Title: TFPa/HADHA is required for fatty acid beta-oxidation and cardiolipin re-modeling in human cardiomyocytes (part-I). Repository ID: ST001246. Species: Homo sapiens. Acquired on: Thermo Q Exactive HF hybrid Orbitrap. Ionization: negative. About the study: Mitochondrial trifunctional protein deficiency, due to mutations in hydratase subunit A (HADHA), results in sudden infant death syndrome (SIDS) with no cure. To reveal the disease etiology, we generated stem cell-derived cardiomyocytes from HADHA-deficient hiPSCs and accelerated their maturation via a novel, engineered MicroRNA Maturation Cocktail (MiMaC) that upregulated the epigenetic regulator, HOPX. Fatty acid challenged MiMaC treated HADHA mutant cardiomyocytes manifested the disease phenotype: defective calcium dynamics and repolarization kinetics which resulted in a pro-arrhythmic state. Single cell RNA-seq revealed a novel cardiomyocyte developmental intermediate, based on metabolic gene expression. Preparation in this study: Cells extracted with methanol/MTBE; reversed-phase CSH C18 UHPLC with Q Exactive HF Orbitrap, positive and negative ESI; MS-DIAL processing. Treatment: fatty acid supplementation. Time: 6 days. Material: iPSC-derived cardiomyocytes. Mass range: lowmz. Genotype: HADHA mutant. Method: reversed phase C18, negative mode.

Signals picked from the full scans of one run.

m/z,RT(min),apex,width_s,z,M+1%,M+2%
341.1278,11.12,1.7e5,4,-,-,-
212.9266,11.13,2.0e5,5,-,-,-
211.2266,11.13,1.7e5,3,-,-,-
212.1006,11.13,1.3e5,16,-,-,-
140.9849,11.14,1.9e5,6,-,-,-
116.9196,11.14,1.5e5,4,-,-,-
212.1339,11.15,6.8e5,2,-,-,-
212.0523,11.15,1.3e5,5,-,-,-
114.9351,11.16,2.1e5,8,-,-,-
239.0593,11.16,1.2e5,6,-,-,-
116.9273,11.17,6.9e5,6,-,-,-
109.0395,11.20,3.2e5,54,-,-,-
403.3069,11.21,1.5e5,12,-,-,-
159.9854,11.23,1.4e5,2,-,-,-
212.1301,11.23,7.7e5,7,-,-,-
141.0522,11.23,3.9e5,12,-,-,-
134.0461,11.23,2.5e5,9,-,-,-
212.0210,11.25,5.9e5,5,-,-,-
507.3784,11.25,2.9e5,5,-,-,-
212.9260,11.25,1.5e5,5,-,-,-
178.9421,11.25,1.3e5,4,-,-,-
140.9859,11.26,1.4e5,3,-,-,-
469.2658,11.27,1.6e5,3,-,-,-
605.4469,11.27,1.2e5,6,-,-,-
114.9351,11.28,2.2e5,11,-,-,-
212.0975,11.30,1.4e5,7,-,-,-
920.7153,11.30,1.3e5,2,-,-,-
212.0161,11.30,7.5e5,4,-,-,-
220.9598,11.30,2.2e5,114,-,-,-
215.8993,11.30,1.5e5,15,-,-,-
208.3506,11.30,1.3e5,4,-,-,-
178.0613,11.31,1.4e5,3,-,-,-
101.9325,11.32,9.2e5,7,-,-,-
212.1333,11.32,6.3e5,2,-,-,-
158.9382,11.32,2.0e5,15,-,-,-
493.3596,11.32,1.9e5,17,-,-,-
116.9273,11.33,7.5e5,6,-,-,-
368.2474,11.33,5.3e5,24,-,-,-
370.2440,11.33,2.3e5,11,-,-,-
282.2520,11.33,1.8e5,3,-,-,-
919.7122,11.33,1.4e5,7,-,-,-
212.9270,11.34,1.9e5,2,-,-,-
211.2266,11.34,1.5e5,2,-,-,-
116.9197,11.35,2.8e5,21,-,-,-
273.9787,11.35,1.7e5,8,-,-,-
212.1282,11.36,5.4e5,3,-,-,-
159.9780,11.36,3.2e5,26,-,-,-
118.9683,11.36,2.1e5,12,-,-,-
127.0373,11.36,1.9e5,3,-,-,-
197.0479,11.36,1.6e5,6,-,-,-
303.2329,11.36,1.2e5,2,-,-,-
220.0197,11.37,2.2e5,15,-,-,-
212.0557,11.38,2.6e5,8,-,-,-
394.2632,11.39,6.2e5,12,1,19,-
156.9801,11.39,5.9e5,27,-,-,-
160.9729,11.39,3.6e5,19,-,-,-
102.9307,11.39,2.8e5,25,-,-,-
210.0591,11.39,2.4e5,43,-,-,-
339.2329,11.39,2.2e5,17,-,-,-
481.3308,11.39,2.2e5,10,-,-,-
473.2823,11.39,1.5e5,9,-,-,-
334.9505,11.39,1.4e5,5,-,-,-
369.2409,11.40,8.6e5,20,-,-,-
139.0059,11.40,7.5e5,14,-,-,-
358.9950,11.40,2.7e5,4,-,-,-
933.7268,11.40,2.3e5,4,-,-,-
705.5541,11.40,1.8e5,3,1,48,-
1001.8073,11.40,1.5e5,4,-,-,-
266.9631,11.40,1.2e5,4,-,-,-
361.1871,11.41,1.5e5,2,-,-,-
508.3757,11.41,1.4e5,3,-,-,-
352.9778,11.41,1.3e5,2,-,-,-
141.0522,11.41,3.7e5,8,-,-,-
345.1375,11.41,1.5e5,4,-,-,-
118.0035,11.41,1.2e5,7,-,-,-
212.1318,11.44,7.6e5,9,-,-,-
120.0555,11.45,2.9e5,32,-,-,-
208.3524,11.45,1.4e5,8,-,-,-
185.9105,11.46,1.3e5,6,-,-,-
243.9530,11.47,6.8e5,9,-,-,-
819.6411,11.47,2.6e5,8,1,75,-
891.6799,11.47,1.8e5,6,-,-,-
157.9697,11.47,1.6e5,3,-,-,-
138.0185,11.47,1.2e5,3,-,-,-
166.9929,11.48,1.4e5,5,-,-,-
119.9458,11.48,6.1e5,17,-,-,-
493.3603,11.48,1.7e5,9,-,-,-
269.2124,11.48,1.6e5,8,-,-,-
160.9786,11.48,1.2e5,3,-,-,-
114.9351,11.50,1.9e5,6,-,-,-
216.9336,11.50,1.3e5,3,-,-,-
212.0865,11.51,8.9e5,73,-,-,-
116.9196,11.51,2.3e5,2,-,-,-
212.1279,11.52,5.9e5,8,-,-,-
223.0198,11.52,4.1e5,84,-,-,-
121.9428,11.52,2.2e5,7,-,-,-
212.0178,11.53,8.2e5,11,-,-,-
212.0590,11.53,4.1e5,10,1,11,-
144.0267,11.53,1.5e5,3,-,-,-
208.3531,11.53,1.4e5,6,-,-,-
129.9746,11.54,3.5e5,33,-,-,-
143.0702,11.54,1.5e5,4,-,-,-
248.9605,11.54,1.5e5,2,-,-,-
262.9763,11.55,5.7e5,9,-,-,-
330.9637,11.55,2.8e5,8,-,-,-
259.1188,11.55,1.9e5,12,-,-,-
323.2204,11.55,1.8e5,7,-,-,-
252.9473,11.55,1.6e5,4,-,-,-
338.9621,11.55,1.3e5,7,-,-,-
380.2726,11.55,1.2e5,7,-,-,-
194.9880,11.56,3.5e5,27,-,-,-
113.0596,11.56,3.1e5,7,-,-,-
156.9899,11.56,2.0e5,12,-,-,-
172.9571,11.56,1.8e5,5,-,-,-
256.9593,11.56,1.8e5,8,-,-,-
313.0786,11.56,1.3e5,5,-,-,-
465.2342,11.56,1.2e5,2,-,-,-
136.0505,11.56,1.2e5,5,-,-,-
255.0727,11.57,3.9e5,7,-,-,-
352.2130,11.57,1.6e5,9,-,-,-
256.0830,11.57,1.6e5,8,-,-,-
215.8994,11.57,1.5e5,14,-,-,-
165.0400,11.57,1.4e5,3,-,-,-
287.1146,11.57,1.2e5,8,-,-,-
421.2083,11.57,1.2e5,5,-,-,-
240.1059,11.57,1.2e5,7,-,-,-
291.0439,11.58,1.9e5,17,-,-,-
375.2027,11.58,1.9e5,6,-,-,-
203.0228,11.58,1.4e5,8,-,-,-
157.0109,11.58,1.4e5,3,-,-,-
349.2415,11.58,1.2e5,7,-,-,-
298.1300,11.58,3.5e5,18,-,-,-
212.0557,11.58,2.5e5,4,-,-,-
373.1869,11.58,1.9e5,4,-,-,-
197.0479,11.58,1.6e5,8,-,-,-
115.0752,11.58,1.6e5,11,-,-,-
226.0540,11.58,1.3e5,7,-,-,-
395.1922,11.58,1.3e5,8,-,-,-
290.1763,11.58,1.3e5,3,-,-,-
335.1715,11.58,1.2e5,2,-,-,-
125.0420,11.58,1.2e5,6,-,-,-
269.0884,11.59,9.7e5,6,-,-,-
358.9949,11.59,3.9e5,5,-,-,-
102.9556,11.59,2.9e5,53,-,-,-
383.1748,11.59,2.8e5,10,1,19,-
333.1555,11.59,2.8e5,7,-,-,-
241.1079,11.59,2.6e5,7,-,-,-
239.0594,11.59,2.6e5,4,-,-,-
337.2363,11.59,2.1e5,5,-,-,-
114.9350,11.59,2.0e5,6,-,-,-
341.1277,11.59,1.9e5,8,-,-,-
185.0813,11.59,1.9e5,6,-,-,-
321.1555,11.59,1.9e5,6,-,-,-
363.2026,11.59,1.7e5,5,-,-,-
209.0666,11.59,1.7e5,4,-,-,-
274.1814,11.59,1.6e5,5,-,-,-
157.0860,11.59,1.3e5,4,-,-,-
360.1480,11.59,1.2e5,4,-,-,-
137.0597,11.59,1.2e5,8,-,-,-
166.0321,11.60,7.4e5,6,-,-,-
316.1041,11.60,6.1e5,12,1,18,-
155.0704,11.60,5.6e5,6,-,-,-
344.9791,11.60,4.9e5,7,-,-,-
337.3114,11.60,3.1e5,6,-,-,-
317.1606,11.60,2.8e5,6,-,-,-
351.2518,11.60,2.7e5,6,-,-,-
363.2576,11.60,2.6e5,9,-,-,-
379.1976,11.60,2.4e5,8,-,-,-
159.0657,11.60,2.0e5,12,-,-,-
407.1923,11.60,1.9e5,5,-,-,-
316.9842,11.60,1.8e5,6,-,-,-
305.0232,11.60,1.8e5,6,-,-,-
437.2392,11.60,1.7e5,6,-,-,-
419.2290,11.60,1.7e5,2,-,-,-
449.2395,11.60,1.6e5,2,-,-,-
426.9823,11.60,1.6e5,5,-,-,-
305.1607,11.60,1.6e5,6,-,-,-
412.9670,11.60,1.6e5,4,-,-,-
215.0918,11.60,1.5e5,6,-,-,-
185.0422,11.60,1.4e5,4,-,-,-
347.1712,11.60,1.4e5,5,-,-,-
253.2171,11.60,1.4e5,3,-,-,-
435.2237,11.60,1.3e5,4,-,-,-
345.1556,11.60,1.3e5,5,-,-,-
361.1871,11.60,1.2e5,4,-,-,-
137.0345,11.60,1.2e5,4,-,-,-
143.0201,11.61,2.2e5,13,-,-,-
258.0802,11.61,1.3e5,5,-,-,-
139.0754,11.61,1.2e5,3,-,-,-
212.0651,11.62,7.2e5,12,-,-,-
302.9688,11.62,1.3e5,4,-,-,-
277.0282,11.62,2.5e5,10,-,-,-
211.2276,11.62,2.1e5,6,-,-,-
212.9255,11.62,1.8e5,5,-,-,-
215.8969,11.62,1.5e5,8,-,-,-
263.0126,11.62,1.4e5,3,-,-,-
115.0388,11.62,1.2e5,2,-,-,-
212.0590,11.63,3.4e5,3,-,-,-
453.2344,11.64,1.4e5,7,-,-,-
129.9746,11.65,3.0e5,23,-,-,-
